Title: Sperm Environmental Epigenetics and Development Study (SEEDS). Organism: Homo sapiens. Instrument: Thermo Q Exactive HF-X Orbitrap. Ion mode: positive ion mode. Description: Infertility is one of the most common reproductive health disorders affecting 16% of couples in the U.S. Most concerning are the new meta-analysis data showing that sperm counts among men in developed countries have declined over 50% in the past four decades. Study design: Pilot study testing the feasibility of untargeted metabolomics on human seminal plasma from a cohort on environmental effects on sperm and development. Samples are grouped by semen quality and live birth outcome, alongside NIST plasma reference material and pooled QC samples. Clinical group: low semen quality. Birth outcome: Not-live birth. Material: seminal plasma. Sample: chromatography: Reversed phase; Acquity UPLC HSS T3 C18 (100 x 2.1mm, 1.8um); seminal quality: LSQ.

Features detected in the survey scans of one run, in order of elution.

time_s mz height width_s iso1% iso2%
97 109.0285 1.1e6 10 - -
97 148.9749 9.1e5 5 - -
97 86.0318 9.0e5 7 - -
97 101.0234 7.7e5 5 - -
98 241.1546 6.5e6 35 - -
98 164.9846 2.4e6 25 - -
98 74.0965 1.9e6 32 - -
98 113.0230 1.0e6 6 - -
98 213.1234 9.9e5 18 - -
98 333.1249 8.5e5 12 - -
98 119.1261 7.3e5 5 - -
99 150.9689 8.9e6 7 - -
99 136.9533 8.3e6 7 - -
99 120.9809 8.1e6 7 - -
99 132.9584 8.1e6 7 - -
99 163.9767 7.6e6 7 - -
99 149.9611 5.9e6 7 - -
99 98.9842 3.6e6 6 - -
99 90.9478 3.1e6 6 - -
99 256.4295 3.0e6 5 - -
99 134.9965 2.6e6 7 - -
99 167.9716 2.3e6 5 - -
99 172.9926 2.0e6 6 - -
99 203.0526 1.8e6 7 - -
99 140.0685 1.8e6 5 - -
99 177.9564 1.5e6 6 - -
99 226.0686 1.4e6 5 - -
99 173.0290 1.4e6 5 - -
99 99.0441 1.3e6 15 - -
99 217.1058 1.2e6 6 - -
99 191.9722 1.1e6 5 - -
99 108.9584 1.1e6 5 - -
99 127.1231 1.0e6 12 - -
99 187.0082 1.0e6 5 - -
99 135.9455 9.9e5 5 - -
99 119.0897 9.3e5 10 - -
99 122.9740 8.0e5 5 - -
99 111.0234 7.6e5 5 - -
99 125.9611 7.3e5 5 - -
101 295.8068 1.8e7 7 38 -
101 308.1127 9.2e6 6 16 -
101 215.0162 2.8e6 7 - -
101 289.8032 2.6e6 6 48 -
101 382.1761 1.2e6 5 - -
101 124.0394 9.4e5 8 - -
101 284.0739 8.8e5 11 - -
101 152.9694 8.6e5 6 - -
101 97.0397 7.1e5 7 - -
102 264.0502 1.2e7 4 19 -
102 230.1863 1.1e7 5 - -
102 376.1581 4.7e6 12 - -
102 345.0016 4.3e6 3 - -
102 329.0291 4.0e6 3 - -
102 200.1282 4.0e6 4 - -
102 343.9936 2.7e6 3 - -
102 356.6539 2.4e6 9 - -
102 417.8657 2.3e6 6 - -
102 344.0588 2.1e6 3 - -
102 284.1127 1.9e6 4 - -
102 91.2902 1.1e6 10 - -
102 88.0394 1.1e6 11 - -
102 376.6600 9.4e5 7 - -
102 129.1388 8.8e5 15 - -
102 178.6547 7.2e5 7 - -
102 227.0222 7.1e5 83 - -
103 508.1203 1.9e7 3 39 -
103 96.0081 1.9e7 4 - -
103 386.0850 1.6e7 3 31 -
103 441.2093 1.5e7 3 - -
103 114.0317 1.1e7 4 - -
103 511.1287 1.0e7 5 20 -
103 542.0583 9.8e6 3 - -
103 133.0496 7.0e6 4 - -
103 260.1605 6.7e6 3 - -
103 97.0285 6.7e6 4 - -
103 543.0665 6.1e6 3 - -
103 95.0241 6.1e6 4 - -
103 373.1353 5.2e6 8 - -
103 289.2001 5.2e6 5 - -
103 490.1502 4.4e6 3 - -
103 72.0494 3.8e6 6 - -
103 374.1747 3.2e6 3 - -
103 268.0560 2.6e6 5 - -
103 72.0500 2.2e6 5 - -
103 395.1174 1.9e6 4 - -
103 426.1505 1.6e6 4 - -
103 283.0327 1.5e6 6 - -
104 133.0989 2.2e7 5 - -
104 376.1713 2.1e7 3 - -
104 132.0974 1.3e7 5 - -
104 132.0964 1.2e7 3 - -
104 296.1128 1.8e6 7 - -
104 278.1023 8.0e5 6 - -
104 152.0707 7.2e5 16 - -
104 291.1549 6.6e5 15 - -
105 133.0992 2.6e7 6 - -
105 263.1965 1.3e7 6 - -
105 314.1233 6.9e6 8 15 -
105 115.0755 6.7e6 6 - -
105 114.0914 2.6e6 7 - -
